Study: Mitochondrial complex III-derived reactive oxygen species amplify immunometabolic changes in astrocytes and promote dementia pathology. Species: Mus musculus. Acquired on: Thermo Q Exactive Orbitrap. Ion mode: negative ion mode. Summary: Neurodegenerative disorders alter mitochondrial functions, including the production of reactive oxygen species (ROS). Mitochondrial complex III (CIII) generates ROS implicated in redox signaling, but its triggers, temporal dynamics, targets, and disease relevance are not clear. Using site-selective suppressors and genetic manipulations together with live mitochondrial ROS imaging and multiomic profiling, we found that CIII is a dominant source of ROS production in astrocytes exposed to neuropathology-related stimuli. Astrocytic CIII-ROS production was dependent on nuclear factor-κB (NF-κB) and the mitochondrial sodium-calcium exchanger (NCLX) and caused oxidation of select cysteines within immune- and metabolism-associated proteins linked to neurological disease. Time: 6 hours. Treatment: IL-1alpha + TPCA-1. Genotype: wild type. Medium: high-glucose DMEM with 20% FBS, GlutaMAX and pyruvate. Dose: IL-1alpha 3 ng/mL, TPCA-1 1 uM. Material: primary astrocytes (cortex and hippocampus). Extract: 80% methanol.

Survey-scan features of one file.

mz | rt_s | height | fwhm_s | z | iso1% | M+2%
309.109 | 658 | 5.3e4 | 5 | - | - | -
214.072 | 658 | 4.1e4 | 10 | - | - | -
332.059 | 659 | 3.6e5 | 18 | - | - | -
303.083 | 659 | 3.4e5 | 14 | - | - | -
360.087 | 659 | 2.8e5 | 11 | 1 | 26 | -
267.024 | 659 | 2.0e5 | 7 | - | - | -
346.055 | 659 | 2.0e5 | 17 | - | - | -
274.051 | 659 | 1.9e5 | 12 | - | - | -
137.986 | 659 | 1.7e5 | 84 | - | - | -
162.077 | 659 | 1.6e5 | 12 | - | - | -
334.055 | 659 | 1.3e5 | 17 | - | - | -
389.144 | 659 | 1.1e5 | 10 | - | - | -
273.101 | 659 | 1.0e5 | 18 | - | - | -
203.092 | 659 | 9.2e4 | 13 | - | - | -
192.088 | 659 | 8.7e4 | 11 | - | - | -
158.910 | 659 | 7.8e4 | 8 | - | - | -
269.021 | 659 | 7.3e4 | 7 | - | - | -
175.086 | 659 | 7.3e4 | 12 | - | - | -
187.097 | 659 | 6.9e4 | 46 | - | - | -
157.062 | 659 | 6.4e4 | 19 | - | - | -
130.014 | 659 | 4.7e4 | 19 | - | - | -
232.047 | 659 | 4.1e4 | 5 | - | - | -
172.098 | 659 | 4.0e4 | 27 | - | - | -
156.912 | 660 | 1.7e5 | 8 | - | - | -
397.114 | 660 | 1.5e5 | 8 | - | - | -
154.928 | 660 | 1.1e5 | 11 | - | - | -
204.033 | 660 | 9.2e4 | 16 | - | - | -
299.037 | 660 | 6.0e4 | 7 | - | - | -
312.025 | 660 | 5.4e4 | 10 | - | - | -
268.049 | 660 | 4.6e4 | 10 | - | - | -
132.954 | 663 | 3.0e5 | 6 | - | - | -
116.972 | 663 | 1.6e5 | 40 | - | - | -
275.994 | 663 | 7.2e4 | 10 | - | - | -
155.021 | 663 | 3.2e4 | 22 | - | - | -
256.009 | 663 | 3.0e4 | 6 | - | - | -
218.940 | 663 | 2.8e4 | 10 | - | - | -
280.035 | 664 | 2.2e5 | 14 | - | - | -
178.978 | 664 | 1.7e5 | 39 | - | - | -
239.115 | 664 | 1.1e5 | 11 | - | - | -
242.052 | 664 | 9.5e4 | 10 | - | - | -
213.099 | 664 | 9.1e4 | 11 | - | - | -
189.077 | 664 | 8.8e4 | 37 | - | - | -
136.863 | 664 | 7.3e4 | 12 | - | - | -
147.020 | 664 | 7.3e4 | 99 | - | - | -
195.810 | 664 | 7.1e4 | 10 | - | - | -
155.010 | 664 | 6.4e4 | 14 | - | - | -
254.012 | 664 | 5.9e4 | 7 | - | - | -
153.868 | 664 | 5.6e4 | 6 | - | - | -
277.991 | 664 | 5.5e4 | 8 | - | - | -
134.897 | 664 | 4.9e4 | 14 | - | - | -
169.025 | 664 | 4.3e4 | 20 | - | - | -
113.061 | 664 | 3.8e4 | 11 | - | - | -
200.056 | 664 | 3.1e4 | 18 | - | - | -
176.981 | 665 | 3.1e5 | 46 | - | - | -
345.141 | 665 | 2.8e5 | 8 | 1 | 17 | -
299.099 | 665 | 2.1e5 | 12 | - | - | -
459.060 | 665 | 1.8e5 | 8 | - | - | -
461.057 | 665 | 1.2e5 | 8 | - | - | -
356.103 | 665 | 9.5e4 | 20 | - | - | -
187.061 | 665 | 7.6e4 | 25 | - | - | -
196.061 | 665 | 5.6e4 | 13 | - | - | -
230.067 | 665 | 5.5e4 | 11 | - | - | -
304.086 | 665 | 4.8e4 | 12 | - | - | -
423.030 | 665 | 4.4e4 | 20 | - | - | -
142.026 | 665 | 4.4e4 | 24 | - | - | -
169.040 | 665 | 4.3e4 | 11 | - | - | -
152.046 | 665 | 4.3e4 | 5 | - | - | -
517.018 | 665 | 3.5e4 | 6 | - | - | -
620.143 | 666 | 1.3e5 | 7 | - | - | -
437.078 | 666 | 1.3e5 | 7 | - | - | -
287.101 | 666 | 1.3e5 | 8 | - | - | -
642.125 | 666 | 9.2e4 | 6 | - | - | -
439.074 | 666 | 7.6e4 | 7 | - | - | -
622.140 | 666 | 7.1e4 | 6 | - | - | -
644.122 | 666 | 6.0e4 | 6 | - | - | -
179.035 | 666 | 3.8e4 | 24 | - | - | -
299.073 | 666 | 3.7e4 | 10 | - | - | -
286.104 | 668 | 3.7e5 | 13 | 1 | 8 | -
122.985 | 668 | 2.3e5 | 12 | - | - | -
159.066 | 668 | 1.9e5 | 24 | - | - | -
584.167 | 668 | 1.8e5 | 8 | - | - | -
175.061 | 668 | 1.4e5 | 13 | - | - | -
152.035 | 668 | 7.5e4 | 96 | - | - | -
401.130 | 668 | 5.9e4 | 23 | - | - | -
199.072 | 668 | 5.5e4 | 16 | - | - | -
377.113 | 668 | 5.5e4 | 10 | - | - | -
205.072 | 668 | 5.4e4 | 21 | - | - | -
222.098 | 668 | 5.0e4 | 11 | - | - | -
499.078 | 668 | 5.0e4 | 6 | - | - | -
586.164 | 668 | 4.8e4 | 6 | - | - | -
316.012 | 668 | 4.7e4 | 11 | - | - | -
891.249 | 668 | 4.6e4 | 7 | - | - | -
298.028 | 668 | 4.6e4 | 23 | - | - | -
243.077 | 668 | 4.5e4 | 8 | - | - | -
216.013 | 668 | 3.8e4 | 24 | - | - | -
228.064 | 669 | 2.3e5 | 11 | - | - | -
425.146 | 669 | 1.2e5 | 10 | - | - | -
708.185 | 669 | 1.1e5 | 10 | - | - | -
350.049 | 669 | 6.1e4 | 16 | - | - | -
730.165 | 669 | 4.9e4 | 11 | - | - | -
